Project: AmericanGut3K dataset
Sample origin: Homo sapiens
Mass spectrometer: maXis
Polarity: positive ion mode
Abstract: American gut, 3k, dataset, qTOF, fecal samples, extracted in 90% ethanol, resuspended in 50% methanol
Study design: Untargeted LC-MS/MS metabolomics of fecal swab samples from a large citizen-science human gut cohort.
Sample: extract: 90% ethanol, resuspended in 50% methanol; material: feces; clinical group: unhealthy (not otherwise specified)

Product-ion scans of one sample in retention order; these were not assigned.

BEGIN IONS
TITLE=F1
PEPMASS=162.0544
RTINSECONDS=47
98.968 7
103.938 11
114.959 8
120.938 8
144.043 7
149.060 9
162.052 100
END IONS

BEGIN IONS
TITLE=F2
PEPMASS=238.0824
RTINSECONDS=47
113.058 9
133.077 9
137.964 14
193.056 11
200.020 10
203.040 11
213.915 12
220.072 21
221.070 12
238.082 100
END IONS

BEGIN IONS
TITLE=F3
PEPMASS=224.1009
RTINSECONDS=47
112.051 20
145.051 8
159.964 9
159.979 10
162.056 100
167.051 8
200.134 6
200.972 7
206.093 45
212.127 8
END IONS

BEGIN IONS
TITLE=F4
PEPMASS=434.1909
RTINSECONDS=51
164.093 12
194.068 10
201.064 13
246.090 11
356.969 10
416.184 10
426.508 11
432.151 12
432.190 13
434.188 100
END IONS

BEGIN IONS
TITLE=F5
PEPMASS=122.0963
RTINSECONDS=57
104.058 13
122.096 100
END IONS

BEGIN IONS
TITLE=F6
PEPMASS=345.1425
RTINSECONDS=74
134.058 9
195.073 9
209.074 10
211.118 10
255.106 24
268.931 12
299.128 9
300.134 13
301.155 9
345.139 100
END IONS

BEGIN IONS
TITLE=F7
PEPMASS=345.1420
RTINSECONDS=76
99.986 8
200.089 7
208.005 7
246.119 7
255.109 21
310.356 8
318.098 9
319.999 10
343.161 14
345.139 100
END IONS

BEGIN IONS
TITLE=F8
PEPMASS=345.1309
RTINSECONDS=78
84.080 63
165.117 63
195.088 70
227.048 72
253.130 100
255.048 70
261.985 78
313.901 74
315.352 74
343.144 57
END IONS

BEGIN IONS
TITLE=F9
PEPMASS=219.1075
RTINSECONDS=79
90.052 10
130.051 11
157.178 13
176.909 13
184.096 19
187.003 11
191.056 12
213.970 13
217.105 100
219.110 88
END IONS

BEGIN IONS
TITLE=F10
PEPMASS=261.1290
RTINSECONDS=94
95.086 9
105.070 10
133.099 10
158.116 20
170.996 12
187.097 10
213.921 10
214.143 15
242.144 11
261.132 100
END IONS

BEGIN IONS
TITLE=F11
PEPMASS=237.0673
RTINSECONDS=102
161.042 25
162.063 51
165.120 23
167.049 23
190.060 52
194.941 23
195.951 28
203.992 23
218.054 100
237.068 88
END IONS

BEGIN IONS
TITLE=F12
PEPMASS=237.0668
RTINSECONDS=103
87.045 21
101.057 23
132.924 26
142.047 23
190.061 93
192.069 29
193.906 24
213.888 25
218.053 100
237.065 93
END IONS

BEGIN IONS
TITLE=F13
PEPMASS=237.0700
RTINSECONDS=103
117.048 20
120.041 23
124.073 25
142.050 20
151.023 23
162.066 40
166.049 36
186.993 21
190.061 100
218.058 63
END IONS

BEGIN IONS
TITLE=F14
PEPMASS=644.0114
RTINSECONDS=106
227.004 6
434.114 9
477.992 13
530.045 9
539.077 8
558.453 9
588.308 6
602.029 11
640.989 6
644.007 100
END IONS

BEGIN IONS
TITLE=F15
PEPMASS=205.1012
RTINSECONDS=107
116.060 6
117.058 6
118.063 15
132.082 8
143.069 6
146.059 26
159.090 8
188.070 100
189.078 17
205.097 7
END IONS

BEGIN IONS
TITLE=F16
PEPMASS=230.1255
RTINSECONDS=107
116.068 7
128.069 8
166.123 22
183.118 7
183.165 9
184.134 100
184.993 7
185.135 13
203.020 11
212.126 9
END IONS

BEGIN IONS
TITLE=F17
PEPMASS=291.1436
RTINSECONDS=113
144.068 6
145.005 8
152.025 6
184.111 8
196.921 8
229.047 6
246.121 11
278.118 11
289.173 19
291.140 100
END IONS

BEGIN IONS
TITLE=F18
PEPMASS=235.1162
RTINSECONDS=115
77.059 27
125.025 24
162.062 100
190.060 47
207.056 28
218.059 39
218.083 34
228.965 32
231.078 25
235.114 51
END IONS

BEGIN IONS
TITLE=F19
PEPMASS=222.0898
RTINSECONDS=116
106.063 7
134.059 46
136.074 10
152.079 8
152.950 5
178.082 6
186.089 6
204.076 26
205.074 8
222.086 100
END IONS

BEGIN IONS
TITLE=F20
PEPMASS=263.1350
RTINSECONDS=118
84.959 8
167.141 8
186.806 8
187.029 5
208.097 6
219.092 9
233.085 6
245.129 8
261.133 100
263.136 54
END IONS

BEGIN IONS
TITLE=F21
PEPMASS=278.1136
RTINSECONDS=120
115.009 18
160.082 25
171.134 13
188.976 13
189.052 13
202.090 17
218.103 15
224.979 14
235.046 16
276.114 100
END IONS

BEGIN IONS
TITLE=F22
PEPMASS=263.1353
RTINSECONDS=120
88.973 1
105.012 2
160.097 1
193.070 2
218.262 1
246.087 2
257.319 2
261.089 4
261.131 100
263.136 33
END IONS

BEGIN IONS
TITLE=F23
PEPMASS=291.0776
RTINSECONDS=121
119.001 13
133.014 18
142.122 11
163.006 13
192.080 11
221.065 16
228.212 11
265.087 11
289.089 100
289.177 17
END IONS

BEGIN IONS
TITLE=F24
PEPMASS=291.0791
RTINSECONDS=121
182.182 10
195.056 13
203.060 12
208.050 9
221.973 9
226.019 10
231.082 19
242.052 9
289.089 100
291.080 95
END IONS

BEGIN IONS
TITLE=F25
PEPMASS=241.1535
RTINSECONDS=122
89.060 100
90.044 11
90.062 33
91.063 17
133.084 42
134.090 64
152.098 10
177.107 9
178.116 12
239.149 14
END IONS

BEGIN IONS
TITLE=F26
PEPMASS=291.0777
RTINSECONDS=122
177.043 13
177.993 13
195.927 12
196.043 8
203.059 11
205.004 11
221.077 19
231.087 8
289.088 100
291.082 90
END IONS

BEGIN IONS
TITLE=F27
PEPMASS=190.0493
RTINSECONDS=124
91.001 5
116.965 6
144.045 10
149.965 11
152.007 4
153.971 4
162.053 54
163.055 3
166.974 5
190.051 100
END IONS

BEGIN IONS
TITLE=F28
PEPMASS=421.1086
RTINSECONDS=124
123.117 9
221.030 8
221.136 8
222.062 9
222.099 10
249.876 9
308.169 8
361.231 8
418.158 9
421.112 100
END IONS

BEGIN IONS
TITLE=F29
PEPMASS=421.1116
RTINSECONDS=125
87.043 8
90.054 8
145.046 8
228.207 9
265.107 10
283.111 16
309.122 9
366.984 9
399.126 11
421.110 100
END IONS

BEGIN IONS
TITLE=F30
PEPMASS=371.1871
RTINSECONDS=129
130.063 87
175.072 87
183.058 96
225.121 73
236.142 78
251.174 100
254.912 82
288.892 87
339.002 78
340.174 98
END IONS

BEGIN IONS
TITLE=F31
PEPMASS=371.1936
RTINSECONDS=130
216.106 5
236.106 5
242.107 4
283.136 7
345.190 7
348.751 5
352.151 4
353.170 6
369.184 7
371.191 100
END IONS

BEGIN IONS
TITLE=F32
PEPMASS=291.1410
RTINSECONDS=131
163.977 9
187.097 9
188.064 10
218.073 10
229.129 8
239.024 8
259.113 11
269.915 9
273.033 8
291.141 100
END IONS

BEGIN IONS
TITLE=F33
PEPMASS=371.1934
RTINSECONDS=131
182.011 5
209.103 5
210.119 5
253.103 6
253.136 4
306.075 5
327.166 5
335.173 5
369.173 8
371.192 100
END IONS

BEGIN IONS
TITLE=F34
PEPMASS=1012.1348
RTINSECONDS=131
391.110 39
392.117 16
436.008 8
472.156 8
477.986 10
530.817 8
558.019 12
591.678 8
622.026 100
623.043 20
END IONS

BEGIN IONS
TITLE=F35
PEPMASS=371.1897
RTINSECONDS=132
153.095 8
180.960 10
184.101 9
195.060 9
211.076 9
212.105 8
338.734 8
350.068 9
369.176 8
371.191 100
END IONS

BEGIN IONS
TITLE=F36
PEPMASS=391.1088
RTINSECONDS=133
106.029 4
109.032 3
124.040 78
170.067 3
227.115 3
268.081 46
269.085 6
373.162 4
389.201 20
391.114 100
END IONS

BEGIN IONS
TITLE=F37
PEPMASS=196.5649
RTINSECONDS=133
89.058 6
107.033 5
116.962 6
123.042 4
124.038 100
125.043 5
134.104 10
172.955 8
195.033 4
END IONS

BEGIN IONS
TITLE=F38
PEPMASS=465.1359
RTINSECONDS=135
151.037 9
236.101 4
247.107 5
272.942 4
301.339 4
372.180 5
374.380 4
438.119 4
462.834 4
465.136 100
END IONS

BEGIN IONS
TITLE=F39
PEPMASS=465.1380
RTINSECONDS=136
164.033 4
184.075 4
201.067 4
239.087 10
241.112 5
281.094 4
378.196 6
447.194 4
463.204 4
465.139 100
END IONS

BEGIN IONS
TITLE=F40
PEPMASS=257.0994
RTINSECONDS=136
123.076 7
145.101 6
161.049 10
173.091 6
191.064 6
200.977 5
233.017 6
239.145 7
249.784 6
257.100 100
END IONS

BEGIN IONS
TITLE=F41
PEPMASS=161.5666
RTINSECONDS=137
113.036 8
117.035 12
125.056 10
126.042 100
135.048 25
138.987 17
139.052 85
140.055 13
145.016 27
148.059 68
END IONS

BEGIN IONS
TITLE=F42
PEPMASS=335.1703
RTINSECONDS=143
95.088 7
115.957 6
119.953 7
180.098 6
271.136 6
303.143 53
333.117 8
333.161 6
333.194 10
335.167 100
END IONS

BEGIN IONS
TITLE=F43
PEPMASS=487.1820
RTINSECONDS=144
172.101 10
187.090 12
211.035 10
228.086 9
291.206 11
354.342 9
393.137 10
393.210 100
407.179 13
487.182 55
END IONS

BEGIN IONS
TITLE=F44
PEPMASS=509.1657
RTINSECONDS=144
84.083 6
99.043 6
145.031 5
232.080 5
319.122 6
339.164 5
349.179 6
495.207 5
507.155 5
509.160 100
END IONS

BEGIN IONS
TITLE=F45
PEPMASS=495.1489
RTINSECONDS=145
151.036 4
231.054 3
283.027 3
375.201 14
376.107 3
395.215 4
460.296 3
493.133 4
493.174 5
495.147 100
END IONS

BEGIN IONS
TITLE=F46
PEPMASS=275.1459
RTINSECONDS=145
98.975 9
145.096 14
183.069 7
195.137 8
198.903 9
212.121 8
220.140 10
252.868 13
273.157 11
275.145 100
END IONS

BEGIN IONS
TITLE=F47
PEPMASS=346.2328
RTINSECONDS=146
89.060 43
90.063 3
133.086 41
134.089 4
177.111 20
239.151 4
327.201 100
328.204 26
329.206 5
344.228 6
END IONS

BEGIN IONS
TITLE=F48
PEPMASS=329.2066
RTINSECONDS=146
89.059 97
90.063 8
133.086 100
134.089 9
177.112 41
178.114 5
221.137 6
239.149 8
283.174 7
327.201 93
END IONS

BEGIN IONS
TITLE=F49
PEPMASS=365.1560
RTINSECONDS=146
277.095 1
305.157 13
306.159 2
363.162 100
365.157 40
END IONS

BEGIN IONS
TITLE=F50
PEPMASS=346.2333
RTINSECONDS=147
89.060 39
133.085 43
134.089 4
177.111 17
183.078 4
221.137 6
327.201 100
328.204 31
329.208 4
344.228 5
END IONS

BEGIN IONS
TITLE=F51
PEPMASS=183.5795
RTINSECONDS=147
117.036 8
126.041 12
139.052 21
141.963 5
145.016 12
148.059 9
159.963 6
161.012 6
161.064 100
163.029 27
END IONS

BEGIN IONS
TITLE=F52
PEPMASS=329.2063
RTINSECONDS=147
89.060 99
90.064 8
133.085 100
134.089 9
177.112 46
178.115 6
221.138 9
239.147 7
283.175 7
327.200 89
END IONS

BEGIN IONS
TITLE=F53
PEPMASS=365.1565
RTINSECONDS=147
305.157 12
306.160 1
363.162 100
365.160 13
END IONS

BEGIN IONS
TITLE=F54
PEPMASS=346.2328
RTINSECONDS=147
89.059 43
133.086 44
134.089 6
177.112 20
183.077 4
221.137 4
327.200 100
328.205 33
329.207 6
344.226 6
END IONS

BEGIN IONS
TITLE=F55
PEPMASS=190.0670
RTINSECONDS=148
107.088 3
139.053 9
147.037 8
148.057 8
152.062 6
161.064 38
163.030 5
167.977 5
168.054 3
190.066 100
END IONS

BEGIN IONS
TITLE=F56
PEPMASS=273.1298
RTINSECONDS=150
111.048 6
124.085 7
150.056 7
152.068 5
188.088 5
203.907 6
230.888 6
232.099 4
255.059 6
273.131 100
END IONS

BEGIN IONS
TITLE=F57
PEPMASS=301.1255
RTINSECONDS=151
128.067 2
148.082 2
171.103 2
195.090 2
202.002 2
206.117 2
223.100 2
255.155 2
289.071 2
301.125 100
END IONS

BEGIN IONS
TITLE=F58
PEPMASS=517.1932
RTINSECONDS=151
132.956 7
314.072 8
327.209 11
429.172 8
437.236 100
438.238 31
439.245 18
460.204 10
515.214 14
517.197 7
END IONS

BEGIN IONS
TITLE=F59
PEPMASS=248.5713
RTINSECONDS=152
101.060 4
106.028 12
124.018 6
124.040 100
124.083 6
125.041 4
163.018 5
180.156 3
218.969 3
226.999 5
END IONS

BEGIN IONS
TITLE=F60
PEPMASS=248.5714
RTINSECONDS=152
85.026 5
102.993 2
106.029 18
124.039 100
125.042 8
126.039 2
127.039 2
185.071 2
200.005 2
235.993 6
END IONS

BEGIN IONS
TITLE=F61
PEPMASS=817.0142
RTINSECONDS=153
221.019 9
240.980 7
415.995 7
416.996 14
418.003 9
419.004 100
420.004 14
420.998 94
422.003 7
423.000 14
END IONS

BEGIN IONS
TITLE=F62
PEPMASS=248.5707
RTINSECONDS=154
96.045 6
106.027 16
107.032 4
109.025 6
124.039 100
125.045 5
135.086 4
205.955 4
226.034 4
226.061 6
END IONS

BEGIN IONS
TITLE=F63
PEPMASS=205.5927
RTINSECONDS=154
124.990 9
139.052 23
145.017 15
148.055 13
161.065 95
163.029 20
174.073 10
181.036 14
183.078 100
189.047 17
END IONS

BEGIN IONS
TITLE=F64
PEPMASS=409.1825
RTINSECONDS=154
349.184 9
350.184 2
407.188 100
409.185 24
END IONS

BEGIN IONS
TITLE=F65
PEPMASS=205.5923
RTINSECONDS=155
100.992 11
126.045 11
139.051 51
145.017 15
148.056 12
161.065 66
163.027 27
181.039 10
183.078 100
189.043 22
END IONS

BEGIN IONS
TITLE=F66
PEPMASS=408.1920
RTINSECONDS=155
349.182 49
350.183 6
408.192 100
END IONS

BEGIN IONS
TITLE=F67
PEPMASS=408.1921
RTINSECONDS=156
349.184 61
350.188 7
408.192 100
END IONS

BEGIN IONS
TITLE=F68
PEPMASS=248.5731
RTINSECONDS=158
78.031 5
80.049 5
106.029 21
107.030 5
124.039 100
124.087 3
125.044 5
125.095 3
147.118 3
218.790 3
END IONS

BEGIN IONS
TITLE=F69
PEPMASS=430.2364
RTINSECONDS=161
89.060 24
103.039 2
133.085 29
177.112 16
221.137 5
265.165 3
327.200 3
371.228 3
415.253 100
416.258 11
END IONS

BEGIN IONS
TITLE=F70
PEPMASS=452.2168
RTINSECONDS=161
393.210 51
394.211 8
452.218 100
END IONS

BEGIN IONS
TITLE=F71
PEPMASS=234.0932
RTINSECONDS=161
145.020 18
147.040 37
160.044 25
168.054 14
178.999 14
182.057 39
183.079 25
204.072 28
205.087 17
234.093 100
END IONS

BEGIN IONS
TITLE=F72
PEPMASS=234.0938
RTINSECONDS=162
146.044 9
147.040 8
160.047 10
161.064 14
179.000 8
183.080 16
205.016 10
205.088 27
213.087 8
234.093 100
END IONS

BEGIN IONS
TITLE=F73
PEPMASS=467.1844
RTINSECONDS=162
233.072 4
251.083 7
270.139 5
320.927 4
366.158 6
407.031 5
407.184 6
425.148 5
465.194 90
467.185 100
END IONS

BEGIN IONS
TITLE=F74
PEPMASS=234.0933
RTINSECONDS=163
135.122 11
147.039 13
155.047 14
161.063 15
177.061 11
182.060 10
183.080 16
205.087 35
206.019 15
234.093 100
END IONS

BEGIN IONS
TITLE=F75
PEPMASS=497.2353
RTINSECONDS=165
106.028 5
124.040 11
250.072 1
265.102 2
285.095 1
373.102 5
495.159 1
495.240 49
495.304 1
497.236 100
END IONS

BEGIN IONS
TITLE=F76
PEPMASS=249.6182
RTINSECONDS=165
124.039 80
145.019 23
161.065 23
163.027 26
183.079 23
189.044 17
205.092 29
207.053 35
227.104 100
233.069 31
END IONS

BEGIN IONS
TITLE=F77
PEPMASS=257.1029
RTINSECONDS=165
89.061 12
138.034 12
147.037 39
160.046 9
176.982 11
182.056 34
204.068 12
226.086 10
240.196 14
257.103 100
END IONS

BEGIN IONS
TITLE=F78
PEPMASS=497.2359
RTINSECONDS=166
106.029 4
124.040 9
250.070 2
373.104 6
374.108 1
437.238 9
438.235 2
495.242 100
497.236 67
END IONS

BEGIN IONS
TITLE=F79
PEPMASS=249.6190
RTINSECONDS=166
106.029 23
124.039 100
161.064 23
163.028 20
183.076 26
189.044 17
205.091 58
207.054 44
227.105 96
233.070 42
END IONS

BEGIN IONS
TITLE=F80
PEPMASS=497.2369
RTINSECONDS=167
124.039 2
373.106 1
437.234 9
438.237 2
495.241 100
497.238 17
END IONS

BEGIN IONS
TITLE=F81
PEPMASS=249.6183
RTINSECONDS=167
106.028 21
124.038 100
145.017 24
161.066 46
163.028 28
183.077 30
205.090 23
207.051 40
227.105 91
233.070 31
END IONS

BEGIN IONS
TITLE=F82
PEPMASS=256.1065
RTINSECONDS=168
134.946 8
145.017 14
152.034 9
161.068 37
168.055 9
183.073 19
196.082 14
233.046 14
235.057 9
256.105 100
END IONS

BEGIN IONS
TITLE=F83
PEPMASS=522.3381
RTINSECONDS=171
87.044 4
89.060 47
133.086 49
177.112 24
221.138 8
503.306 100
504.310 22
505.311 7
520.333 87
522.337 5
END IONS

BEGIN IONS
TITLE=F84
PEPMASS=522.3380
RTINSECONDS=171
89.060 39
133.086 40
177.112 22
221.137 7
265.164 4
503.307 100
504.309 22
505.312 5
520.333 90
522.338 5
END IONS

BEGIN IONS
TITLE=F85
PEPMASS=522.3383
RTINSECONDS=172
89.060 29
133.086 36
177.112 20
221.138 8
265.164 4
503.306 100
504.310 23
505.312 5
520.333 94
522.339 5
END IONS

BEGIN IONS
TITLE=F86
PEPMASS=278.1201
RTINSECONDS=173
139.052 13
146.041 14
147.038 14
177.057 14
181.068 14
182.058 12
203.076 11
235.094 12
263.072 12
278.120 100
END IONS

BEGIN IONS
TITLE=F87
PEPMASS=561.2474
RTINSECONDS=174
133.085 10
239.079 6
277.013 4
301.163 5
463.179 5
465.257 4
492.092 5
514.204 5
525.202 6
561.250 100
END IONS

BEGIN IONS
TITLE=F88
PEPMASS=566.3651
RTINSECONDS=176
89.060 25
133.085 25
177.112 14
221.138 4
265.164 2
547.333 64
548.336 17
549.338 4
564.359 100
566.365 5
END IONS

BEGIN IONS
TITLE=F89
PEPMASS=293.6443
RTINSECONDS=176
145.016 24
183.080 28
189.044 30
207.056 68
218.099 29
227.103 30
233.067 32
251.084 36
271.130 100
277.098 28
END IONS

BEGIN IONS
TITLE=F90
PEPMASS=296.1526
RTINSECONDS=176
80.057 5
138.046 6
193.068 11
235.081 6
247.090 8
272.133 5
279.092 6
293.143 16
294.146 41
296.150 100
END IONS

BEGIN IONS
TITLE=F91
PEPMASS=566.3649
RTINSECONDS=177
89.059 25
133.085 28
177.111 14
221.138 5
265.163 3
547.332 64
548.335 17
549.335 4
564.359 100
566.365 5
END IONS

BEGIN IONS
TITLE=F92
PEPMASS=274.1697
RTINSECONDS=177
80.054 40
89.060 100
90.062 7
102.068 20
124.080 14
133.085 57
146.094 7
155.096 21
177.113 19
274.170 10
END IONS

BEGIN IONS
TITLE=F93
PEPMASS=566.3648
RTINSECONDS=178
89.060 22
133.086 25
177.111 13
221.137 5
265.164 3
547.333 65
548.335 16
549.338 4
564.359 100
566.364 6
END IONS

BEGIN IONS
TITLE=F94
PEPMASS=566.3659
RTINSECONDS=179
89.060 34
133.086 34
177.111 12
221.138 5
265.165 3
547.332 62
548.336 17
549.339 3
564.359 100
566.363 5
END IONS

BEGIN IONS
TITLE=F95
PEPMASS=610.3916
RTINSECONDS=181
87.044 3
89.060 27
133.086 30
177.112 13
221.138 3
591.359 47
592.361 13
593.363 4
608.385 100
610.391 6
END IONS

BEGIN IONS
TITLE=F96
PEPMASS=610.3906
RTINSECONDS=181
87.044 2
89.060 20
133.086 22
177.111 10
221.138 3
591.359 46
592.362 13
593.363 3
608.385 100
610.390 7
END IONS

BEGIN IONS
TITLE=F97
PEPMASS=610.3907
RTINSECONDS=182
87.044 3
89.059 29
133.085 29
177.111 12
221.139 3
591.359 47
592.362 13
593.364 3
608.385 100
610.390 6
END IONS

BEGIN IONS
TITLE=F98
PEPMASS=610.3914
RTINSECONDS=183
89.059 28
133.086 31
177.112 12
221.138 4
265.165 3
591.359 46
592.362 12
593.367 3
608.385 100
610.388 7
END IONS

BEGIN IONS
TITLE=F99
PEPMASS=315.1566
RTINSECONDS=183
133.085 3
145.018 4
188.102 4
207.055 3
218.104 3
233.068 4
251.079 7
277.095 5
293.145 9
315.155 100
END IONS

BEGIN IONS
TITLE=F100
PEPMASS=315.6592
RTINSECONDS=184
89.060 18
102.068 19
133.085 18
144.074 21
174.073 14
189.040 18
251.078 19
277.094 16
293.141 54
315.660 100
END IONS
